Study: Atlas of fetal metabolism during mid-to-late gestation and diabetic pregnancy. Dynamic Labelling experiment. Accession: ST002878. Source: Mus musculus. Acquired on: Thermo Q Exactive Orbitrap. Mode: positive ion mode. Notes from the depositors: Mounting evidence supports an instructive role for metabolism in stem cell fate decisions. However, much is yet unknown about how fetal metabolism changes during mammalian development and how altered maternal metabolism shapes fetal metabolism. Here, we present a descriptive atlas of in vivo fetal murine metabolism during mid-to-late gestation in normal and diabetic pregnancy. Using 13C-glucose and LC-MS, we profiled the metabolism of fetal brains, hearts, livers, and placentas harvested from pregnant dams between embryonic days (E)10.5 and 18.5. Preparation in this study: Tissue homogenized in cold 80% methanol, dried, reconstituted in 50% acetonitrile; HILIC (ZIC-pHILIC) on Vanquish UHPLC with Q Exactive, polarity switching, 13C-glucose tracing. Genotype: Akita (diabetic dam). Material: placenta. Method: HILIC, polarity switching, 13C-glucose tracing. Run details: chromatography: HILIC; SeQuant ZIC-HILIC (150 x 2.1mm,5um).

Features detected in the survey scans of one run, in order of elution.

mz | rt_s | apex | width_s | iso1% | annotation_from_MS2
134.044 | 442 | 2.0e6 | 9 | 4 |
190.118 | 442 | 4.9e5 | 16 | - |
162.075 | 442 | 3.5e5 | 12 | - |
249.053 | 442 | 3.1e5 | 16 | - |
106.050 | 442 | 2.5e5 | 25 | - |
116.034 | 442 | 2.4e5 | 12 | - |
144.065 | 442 | 1.9e5 | 12 | - |
178.008 | 442 | 1.9e5 | 15 | - |
335.093 | 442 | 1.7e5 | 16 | 16 |
189.123 | 442 | 9.6e4 | 16 | - |
216.062 | 445 | 7.7e5 | 22 | 5 |
184.063 | 445 | 3.6e5 | 12 | - |
238.044 | 445 | 3.0e5 | 22 | - |
125.000 | 445 | 1.9e5 | 28 | - |
176.055 | 445 | 1.8e5 | 12 | - |
170.042 | 445 | 1.8e5 | 15 | - |
192.024 | 445 | 1.7e5 | 15 | - |
185.070 | 445 | 1.6e5 | 25 | - |
158.044 | 445 | 1.4e5 | 12 | - |
184.060 | 445 | 1.4e5 | 22 | - |
146.981 | 445 | 1.1e5 | 25 | - |
260.026 | 445 | 1.0e5 | 18 | - |
198.036 | 445 | 9.2e4 | 12 | - |
206.055 | 448 | 2.1e6 | 25 | 5 |
146.092 | 448 | 1.8e6 | 16 | 6 |
395.159 | 448 | 2.1e5 | 25 | 13 |
198.052 | 448 | 1.4e5 | 22 | - |
184.073 | 451 | 4.5e7 | 25 | 5 | C5H15NO4P+
275.051 | 451 | 3.8e5 | 12 | - |
160.108 | 451 | 3.8e5 | 16 | 7 |
192.032 | 454 | 1.5e6 | 16 | 6 |
146.027 | 454 | 7.0e5 | 16 | 6 |
367.138 | 454 | 6.2e5 | 22 | 11 | C10H29N2O8P2+
262.050 | 454 | 5.3e5 | 28 | - |
184.064 | 454 | 3.2e5 | 25 | - |
184.066 | 454 | 3.2e5 | 22 | - |
222.028 | 454 | 2.7e5 | 25 | 7 |
417.141 | 454 | 1.3e5 | 19 | 18 |
389.119 | 454 | 1.2e5 | 16 | 13 |
228.036 | 454 | 1.1e5 | 22 | - |
104.071 | 457 | 7.0e5 | 19 | 4 |
88.040 | 457 | 3.1e5 | 22 | - |
87.044 | 457 | 2.8e5 | 19 | - |
86.060 | 457 | 2.1e5 | 19 | - |
361.073 | 457 | 1.3e5 | 16 | - |
358.120 | 460 | 2.6e5 | 19 | 12 |
336.139 | 460 | 1.5e5 | 19 | 11 |
260.073 | 460 | 9.6e4 | 19 | 10 |
176.103 | 464 | 7.3e5 | 16 | 7 | Citrulline, C6H13N3O3 [M+H]+
98.984 | 464 | 2.8e5 | 26 | - |
250.050 | 464 | 2.8e5 | 55 | 7 |
173.020 | 464 | 2.0e5 | 20 | - |
276.118 | 464 | 2.0e5 | 23 | 11 |
195.002 | 464 | 1.0e5 | 13 | - |
159.076 | 467 | 9.0e5 | 16 | 6 | C6H11N2O3+
168.043 | 467 | 5.8e5 | 16 | 3 |
198.084 | 467 | 3.9e5 | 16 | 5 |
560.076 | 467 | 2.3e5 | 20 | 15 |
128.953 | 467 | 1.6e5 | 26 | - |
113.071 | 467 | 8.7e4 | 16 | - |
152.048 | 470 | 1.1e6 | 13 | 3 |
489.112 | 470 | 4.7e5 | 20 | 17 | Citicoline, C14H26N4O11P2 [M+H]+
568.182 | 470 | 1.7e5 | 33 | 24 |
190.025 | 470 | 8.6e4 | 16 | - |
325.042 | 473 | 6.9e5 | 23 | 8 |
97.029 | 473 | 3.5e5 | 23 | 6 |
101.035 | 473 | 2.1e5 | 14 | - |
347.023 | 473 | 2.1e5 | 20 | 9 |
213.015 | 473 | 9.8e4 | 23 | - |
118.061 | 477 | 7.9e6 | 17 | 4 |
212.043 | 477 | 1.1e6 | 20 | 4 |
218.149 | 477 | 3.1e5 | 17 | 9 |
329.147 | 477 | 2.3e5 | 13 | 10 |
204.122 | 477 | 1.1e5 | 17 | - |
216.014 | 477 | 1.0e5 | 20 | - |
119.058 | 477 | 8.7e4 | 17 | - |
630.068 | 480 | 1.9e5 | 17 | 23 |
246.155 | 480 | 8.6e4 | 20 | - |
608.086 | 483 | 6.2e5 | 20 | 19 |
204.086 | 483 | 5.8e5 | 20 | 9 | C8H14NO5+
138.055 | 483 | 2.2e5 | 20 | 8 |
615.152 | 483 | 1.6e5 | 20 | 22 |
234.076 | 487 | 9.5e5 | 61 | - |
365.104 | 487 | 6.7e5 | 27 | 13 |
360.148 | 487 | 2.3e5 | 30 | 14 |
381.078 | 487 | 9.9e4 | 24 | 16 |
325.111 | 490 | 1.4e5 | 30 | 13 |
399.143 | 493 | 1.3e6 | 13 | 15 | S-adenosyl-L-methionine, C15H22N6O5S [M+H]+
428.035 | 493 | 6.8e5 | 17 | 10 |
283.044 | 493 | 5.1e5 | 17 | 4 |
120.966 | 493 | 2.3e5 | 23 | - |
305.026 | 493 | 2.2e5 | 20 | 5 |
250.092 | 493 | 1.1e5 | 13 | - |
142.026 | 497 | 4.2e6 | 20 | 2 |
164.008 | 497 | 6.3e5 | 23 | 2 |
353.113 | 497 | 1.1e5 | 20 | 9 |
308.090 | 500 | 1.5e5 | 46 | 11 |
185.990 | 500 | 1.3e5 | 33 | - |
137.045 | 503 | 3.4e5 | 20 | - |
324.058 | 503 | 3.4e5 | 23 | 9 |
112.051 | 503 | 2.8e5 | 23 | 4 |
349.053 | 503 | 1.9e5 | 20 | 10 |
276.154 | 510 | 4.1e5 | 20 | 11 |
293.097 | 510 | 1.9e5 | 23 | 11 | EDTA, C10H16N2O8 [M+H]+
142.948 | 513 | 1.8e5 | 36 | - |
338.075 | 513 | 1.4e5 | 17 | 8 |
109.028 | 513 | 9.5e4 | 20 | - |
283.018 | 513 | 9.3e4 | 23 | - |
118.086 | 520 | 1.8e6 | 17 | 5 |
204.122 | 520 | 1.2e5 | 20 | - | Acetylcarnitine, C9H17NO4 [M+H]+
484.114 | 523 | 4.6e5 | 17 | 17 |
357.121 | 523 | 1.0e5 | 24 | 16 |
203.052 | 527 | 1.4e6 | 13 | 6 |
506.096 | 527 | 1.1e5 | 17 | 18 |
244.078 | 527 | 1.0e5 | 17 | - |
232.140 | 527 | 9.1e4 | 17 | - |
243.025 | 530 | 1.8e5 | 24 | 7 |
291.129 | 534 | 4.1e5 | 14 | 11 |
522.201 | 534 | 3.2e5 | 24 | 21 |
325.111 | 534 | 2.4e5 | 24 | 14 |
487.164 | 534 | 9.0e4 | 24 | 21 |
405.008 | 537 | 9.0e5 | 17 | 9 | C9H15N2O12P2+
527.156 | 537 | 4.8e5 | 24 | 21 |
584.086 | 537 | 2.5e5 | 17 | 16 |
589.042 | 537 | 1.7e5 | 17 | 19 |
114.091 | 537 | 1.6e5 | 61 | - |
422.034 | 537 | 1.1e5 | 17 | 11 |
315.078 | 537 | 1.1e5 | 74 | 12 |
97.029 | 537 | 9.1e4 | 17 | - |
427.093 | 540 | 6.0e5 | 17 | 15 |
449.075 | 540 | 9.9e4 | 17 | 15 |
611.023 | 540 | 8.5e4 | 17 | 16 |
205.118 | 544 | 1.2e5 | 14 | - |
364.064 | 547 | 1.3e6 | 17 | 10 |
152.056 | 547 | 4.0e5 | 17 | 5 |
386.045 | 547 | 2.4e5 | 17 | 12 |
261.036 | 550 | 1.6e5 | 20 | 7 |
283.018 | 554 | 1.2e5 | 20 | 6 |
508.001 | 561 | 3.5e5 | 17 | 11 |
277.102 | 561 | 3.3e5 | 17 | 10 |
309.164 | 561 | 2.3e5 | 14 | 12 |
337.170 | 564 | 1.6e5 | 14 | 14 |
667.226 | 567 | 1.2e5 | 24 | 24 |
234.076 | 571 | 1.2e6 | 132 | 7 |
689.208 | 571 | 4.0e5 | 24 | 27 |
250.050 | 571 | 2.9e5 | 112 | 7 | C7H17KNO4S+
684.253 | 571 | 2.6e5 | 24 | 30 |
709.931 | 571 | 1.5e5 | 17 | - |
710.075 | 571 | 1.5e5 | 17 | - |
193.094 | 571 | 1.3e5 | 24 | 7 |
710.218 | 571 | 1.3e5 | 17 | - |
709.788 | 571 | 1.2e5 | 17 | 6 |
118.086 | 575 | 2.1e6 | 14 | 5 |
162.112 | 575 | 1.0e6 | 14 | 7 | C7H16NO3+
132.076 | 575 | 2.1e5 | 14 | - |
204.122 | 575 | 1.1e5 | 14 | - | C9H18NO4+
258.109 | 575 | 8.7e4 | 14 | - |
140.994 | 581 | 1.0e5 | 17 | - |
208.982 | 581 | 9.1e4 | 17 | - |
187.000 | 585 | 1.8e5 | 17 | - |
88.076 | 585 | 1.0e5 | 134 | - |
205.154 | 588 | 1.4e5 | 17 | 10 |
212.094 | 591 | 9.9e6 | 23 | 7 | C7H18NO4S+
613.157 | 591 | 5.5e6 | 13 | 25 |
307.082 | 591 | 2.1e6 | 13 | 23 |
635.139 | 591 | 9.6e5 | 13 | 25 |
171.112 | 591 | 6.5e5 | 131 | 8 | C8H15N2O2+
242.641 | 591 | 4.1e5 | 13 | 25 |
308.081 | 591 | 1.6e5 | 13 | - |
657.120 | 591 | 1.2e5 | 17 | 20 |
164.920 | 598 | 1.3e5 | 23 | - |
175.144 | 601 | 4.7e5 | 17 | 8 | C8H19N2O2+
444.030 | 622 | 2.1e5 | 14 | 10 |
606.082 | 622 | 1.5e5 | 17 | 20 |
215.015 | 639 | 8.3e5 | 14 | 6 |
236.997 | 639 | 2.5e5 | 14 | 6 |
130.050 | 646 | 2.5e5 | 13 | - |
114.091 | 646 | 1.5e5 | 67 | - |
148.060 | 646 | 1.2e5 | 13 | - |
322.991 | 649 | 3.3e5 | 16 | 7 | C6H13O11P2+
79.022 | 649 | 1.2e5 | 218 | - |
88.076 | 649 | 1.1e5 | 185 | - |
362.983 | 649 | 9.7e4 | 13 | - |
282.278 | 655 | 1.2e5 | 41 | 21 |
104.107 | 655 | 1.0e5 | 13 | - |
118.086 | 659 | 2.2e7 | 10 | 5 |
162.112 | 659 | 1.2e7 | 10 | 7 |
132.076 | 659 | 2.2e6 | 10 | 5 |
160.133 | 659 | 1.9e6 | 10 | 8 |
204.122 | 659 | 1.1e6 | 10 | 8 | C9H18NO4+
258.109 | 659 | 5.9e5 | 10 | - |
126.022 | 659 | 4.0e5 | 10 | - |
144.101 | 659 | 2.5e5 | 14 | - | C7H14NO2+
184.073 | 659 | 2.4e5 | 14 | - | C5H15NO4P+
137.045 | 659 | 2.1e5 | 10 | - |
147.076 | 659 | 1.8e5 | 10 | - |
146.117 | 659 | 1.6e5 | 10 | - |
116.071 | 659 | 1.4e5 | 14 | - |
114.066 | 659 | 1.1e5 | 14 | - |
230.095 | 659 | 1.0e5 | 14 | - |
158.117 | 659 | 9.2e4 | 10 | - |
348.068 | 659 | 8.9e4 | 10 | - |
203.150 | 662 | 8.8e5 | 17 | 9 |
191.138 | 679 | 2.5e5 | 17 | 7 |
116.071 | 683 | 1.4e5 | 31 | 5 |
133.097 | 683 | 1.0e5 | 21 | 6 |
298.186 | 690 | 1.1e5 | 24 | 13 |
189.159 | 707 | 1.3e6 | 17 | 9 | C9H21N2O2+
128.953 | 707 | 3.4e5 | 181 | - |
114.091 | 707 | 1.9e5 | 124 | - |
79.022 | 707 | 1.2e5 | 113 | 3 |
131.118 | 707 | 9.5e4 | 24 | 8 |
118.086 | 714 | 4.9e5 | 38 | - |
325.159 | 731 | 9.9e4 | 28 | 12 |
189.134 | 735 | 1.3e5 | 21 | 7 | Targinine, C7H16N4O2 [M+H]+
161.128 | 738 | 9.5e5 | 21 | 7 | N-Methyllysine, C7H16N2O2 [M+H]+
130.086 | 738 | 1.3e5 | 24 | - |
322.075 | 759 | 2.6e5 | 14 | 10 | C11H16NO10+
344.057 | 759 | 2.1e5 | 14 | 11 | C11H15NNaO10+
130.086 | 766 | 2.1e5 | 10 | - |
118.086 | 769 | 2.3e5 | 27 | - |
84.081 | 769 | 8.9e4 | 10 | - |
112.087 | 773 | 8.7e4 | 97 | 6 |
147.112 | 779 | 4.2e6 | 20 | 0 |
130.086 | 779 | 2.4e6 | 23 | 7 | C6H12NO2+
169.094 | 779 | 5.7e5 | 23 | - |
191.076 | 779 | 3.8e5 | 23 | 7 |
148.116 | 779 | 2.7e5 | 23 | 2 |
358.199 | 779 | 1.4e5 | 20 | 13 |
129.102 | 786 | 1.2e5 | 23 | 7 |
79.022 | 789 | 1.2e5 | 33 | - |
118.086 | 805 | 3.7e5 | 46 | - | C5H12NO2+
143.039 | 805 | 8.6e4 | 53 | - |
104.107 | 812 | 3.1e6 | 13 | - |
158.092 | 812 | 1.2e5 | 23 | 6 | C6H12N3O2+
175.118 | 815 | 8.8e6 | 26 | 7 | Arginine, C6H14N4O2 [M+H]+
176.116 | 815 | 1.2e5 | 23 | 5 |
88.076 | 819 | 9.7e4 | 49 | - |
104.107 | 829 | 2.0e7 | 27 | 5 |
128.953 | 832 | 3.5e5 | 189 | - |
79.022 | 832 | 1.3e5 | 67 | - |
104.103 | 832 | 1.3e5 | 23 | - |
88.076 | 836 | 1.0e5 | 65 | - |
112.112 | 846 | 1.1e6 | 287 | - | C7H14N+
282.278 | 846 | 1.6e5 | 14 | - |
246.180 | 866 | 5.8e5 | 24 | 11 | C11H24N3O3+
189.134 | 873 | 2.8e6 | 24 | 7 | Homoarginine, C7H16N4O2 [M+H]+
251.159 | 873 | 3.3e5 | 24 | 10 | C10H23N2O5+
114.091 | 873 | 1.4e5 | 425 | - |
118.086 | 921 | 4.8e5 | 34 | 6 |
162.112 | 921 | 1.8e5 | 30 | 8 | C7H16NO3+
118.086 | 951 | 4.5e5 | 17 | - |
160.075 | 958 | 1.4e5 | 67 | 11 |
79.022 | 961 | 1.3e5 | 92 | - |
79.022 | 1007 | 1.4e5 | 56 | - |
118.086 | 1014 | 1.5e5 | 36 | - |
88.076 | 1014 | 9.6e4 | 154 | - |
118.086 | 1057 | 2.4e5 | 17 | - |
88.076 | 1064 | 1.0e5 | 23 | - |
79.022 | 1080 | 1.4e5 | 86 | - |
88.076 | 1080 | 9.7e4 | 23 | - |
118.086 | 1087 | 1.7e5 | 59 | - |
137.071 | 1096 | 1.1e5 | 33 | 7 | C7H9N2O+
120.023 | 1100 | 1.6e5 | 189 | - |
128.953 | 1110 | 1.2e5 | 56 | - |
88.076 | 1113 | 1.0e5 | 33 | - |
118.086 | 1139 | 2.4e5 | 39 | - |
88.076 | 1152 | 9.7e4 | 16 | - |
79.022 | 1165 | 1.5e5 | 59 | - |
88.076 | 1169 | 1.0e5 | 16 | - | C4H10NO+
88.076 | 1188 | 1.0e5 | 20 | - |
120.023 | 1218 | 1.9e5 | 259 | - |
143.039 | 1231 | 3.1e5 | 438 | - |
104.071 | 1231 | 1.1e5 | 513 | - | C4H10NO2+
88.076 | 1234 | 9.6e4 | 72 | - |
79.022 | 1237 | 1.6e5 | 85 | - |
114.091 | 1250 | 1.3e5 | 62 | - |
118.086 | 1257 | 2.3e5 | 105 | - |
79.022 | 1264 | 1.5e5 | 13 | - |
118.086 | 1270 | 1.8e5 | 42 | - |
250.050 | 1274 | 1.5e5 | 485 | - | C7H17KNO4S+
79.022 | 1280 | 1.7e5 | 52 | - |
88.076 | 1280 | 9.8e4 | 33 | - |
114.091 | 1283 | 1.3e5 | 42 | - |
119.039 | 1286 | 1.1e5 | 351 | - |
102.013 | 1290 | 8.5e4 | 42 | - |
128.953 | 1316 | 1.3e5 | 203 | - |
79.022 | 1329 | 1.6e5 | 197 | - |
239.138 | 1332 | 1.4e5 | 682 | - | C12H19N2O3+
194.084 | 1336 | 3.1e5 | 412 | - | C7H16NO3S+
118.086 | 1342 | 1.1e5 | 49 | - |
128.953 | 1378 | 7.9e6 | 161 | - |
234.076 | 1378 | 8.3e5 | 315 | 7 |
212.032 | 1378 | 1.2e5 | 23 | 5 |
276.195 | 1381 | 1.3e6 | 13 | 18 | C17H26NO2+
316.187 | 1381 | 3.4e5 | 13 | - |
290.268 | 1381 | 2.1e5 | 13 | - | C16H36NO3+
405.198 | 1381 | 1.9e5 | 13 | 21 |
365.205 | 1381 | 1.1e5 | 13 | 19 |
383.216 | 1381 | 9.2e4 | 17 | 19 |
149.023 | 1385 | 6.4e5 | 13 | 9 |
172.133 | 1385 | 3.0e5 | 13 | 10 | C9H18NO2+
228.195 | 1385 | 2.9e5 | 13 | 12 |
258.278 | 1385 | 2.2e5 | 13 | - |
230.247 | 1385 | 2.2e5 | 13 | - |
109.101 | 1385 | 1.8e5 | 13 | 8 |
313.142 | 1385 | 1.8e5 | 13 | 18 |
114.091 | 1385 | 1.7e5 | 20 | - |
205.085 | 1385 | 1.6e5 | 13 | 12 |
155.106 | 1385 | 1.3e5 | 17 | 10 |
91.054 | 1385 | 1.1e5 | 13 | - |
338.340 | 1388 | 1.1e6 | 14 | 23 |
279.092 | 1388 | 8.6e5 | 14 | 19 |
256.262 | 1388 | 2.2e5 | 14 | - |
282.278 | 1388 | 1.3e5 | 14 | 17 |
237.195 | 1388 | 1.1e5 | 17 | 14 |
310.309 | 1388 | 9.2e4 | 14 | - |
88.076 | 1395 | 1.3e5 | 227 | - |
202.179 | 1398 | 1.6e5 | 38 | 11 | C11H24NO2+
663.451 | 1398 | 1.3e5 | 24 | 47 |
118.086 | 1408 | 1.0e5 | 14 | - |
118.086 | 1423 | 1.1e5 | 28 | - |
118.086 | 1464 | 9.8e4 | 52 | - | C5H12NO2+
171.112 | 1499 | 1.6e5 | 28 | - |
171.112 | 1516 | 1.6e5 | 17 | - |
79.022 | 1544 | 1.1e5 | 45 | - |
118.086 | 1575 | 9.9e4 | 44 | - |
118.086 | 1605 | 1.2e5 | 31 | - |
118.086 | 1640 | 1.1e5 | 31 | - |
113.115 | 1647 | 3.6e5 | 14 | - |
